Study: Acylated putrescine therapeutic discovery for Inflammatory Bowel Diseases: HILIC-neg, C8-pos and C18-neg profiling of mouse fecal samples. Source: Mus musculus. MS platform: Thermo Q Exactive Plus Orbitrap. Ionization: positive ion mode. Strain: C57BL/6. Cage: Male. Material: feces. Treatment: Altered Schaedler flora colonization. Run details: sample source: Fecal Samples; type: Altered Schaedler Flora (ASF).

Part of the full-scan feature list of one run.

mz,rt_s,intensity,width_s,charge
492.441,460,2.3e5,3,-
337.273,460,2.3e5,7,-
736.208,461,1.2e6,7,1
955.708,461,6.5e5,9,2
556.415,461,4.8e5,8,2
626.458,461,4.5e5,7,-
395.388,461,2.6e5,3,1
957.213,461,2.0e5,9,-
401.399,462,1.2e6,3,1
721.199,462,1.2e6,7,1
735.874,462,9.8e5,8,1
572.524,462,7.1e5,4,1
556.665,462,6.2e5,7,-
626.208,462,5.8e5,7,2
956.711,462,4.5e5,8,-
636.964,462,4.3e5,7,1
828.598,462,2.9e5,5,-
788.543,462,2.9e5,4,-
978.725,462,2.9e5,6,-
678.508,462,2.3e5,12,-
564.496,462,2.2e5,7,-
622.480,462,2.0e5,4,-
721.868,462,9.4e5,8,-
686.475,462,5.1e5,4,1
813.923,462,4.2e5,6,3
600.496,462,2.3e5,4,-
1073.283,462,2.1e5,7,2
579.517,462,2.1e5,4,-
438.346,462,5.0e5,5,-
397.367,462,2.1e5,6,-
644.488,462,2.6e5,9,-
432.355,462,2.1e5,5,-
615.453,463,7.4e5,7,-
415.357,463,7.3e5,5,-
534.652,463,4.9e5,7,-
615.703,463,2.5e5,6,-
721.533,463,1.2e6,8,1
1081.699,463,6.2e5,5,1
578.514,463,5.2e5,4,-
439.352,463,2.5e5,5,-
545.659,463,5.8e5,8,-
545.408,463,5.2e5,8,-
707.527,463,5.0e5,7,-
648.442,463,4.6e5,5,-
554.514,463,2.4e5,5,1
1072.781,463,2.0e5,6,-
431.352,463,5.9e5,5,-
614.951,463,5.1e5,6,-
443.409,463,3.1e5,4,-
447.383,463,3.0e5,5,-
390.370,463,2.0e5,5,-
673.989,464,3.4e5,3,-
684.745,464,2.4e5,6,-
674.474,464,2.2e5,3,1
593.440,464,5.6e5,7,-
604.446,464,5.3e5,7,-
1040.672,464,4.9e5,4,1
534.401,464,4.3e5,7,-
684.995,464,2.1e5,4,-
546.160,464,2.0e5,5,-
750.712,464,5.9e5,4,1
847.730,464,5.4e5,3,1
799.248,464,4.5e5,9,3
542.514,464,4.2e5,6,-
615.202,464,7.2e5,7,-
604.195,464,6.9e5,8,2
445.423,464,5.9e5,6,-
451.333,464,5.6e5,4,1
662.732,464,4.0e5,6,2
785.576,464,2.9e5,7,-
714.551,464,2.3e5,3,1
649.445,464,2.1e5,5,-
706.524,465,1.2e6,7,3
812.566,465,6.1e5,4,1
784.573,465,5.8e5,8,3
673.738,465,3.6e5,5,2
523.395,465,2.8e5,9,2
772.693,465,2.1e5,5,1
1050.769,465,2.0e5,6,2
603.944,465,5.8e5,6,-
651.976,465,4.1e5,7,-
534.903,465,3.6e5,6,-
523.646,465,3.4e5,6,-
593.189,465,8.0e5,7,-
592.938,465,5.2e5,8,1
1028.756,465,2.2e5,9,-
693.186,466,2.2e5,5,-
427.414,466,6.9e5,4,1
662.982,466,3.7e5,5,-
785.241,466,7.0e5,7,-
589.447,466,4.2e5,4,1
1029.257,466,2.9e5,9,2
581.931,466,5.6e5,7,2
651.725,467,5.0e5,5,2
593.690,467,2.9e5,6,-
769.897,467,7.5e5,7,3
641.221,467,2.4e5,6,-
582.183,468,7.1e5,7,-
663.835,468,2.8e5,10,-
640.468,468,4.2e5,8,-
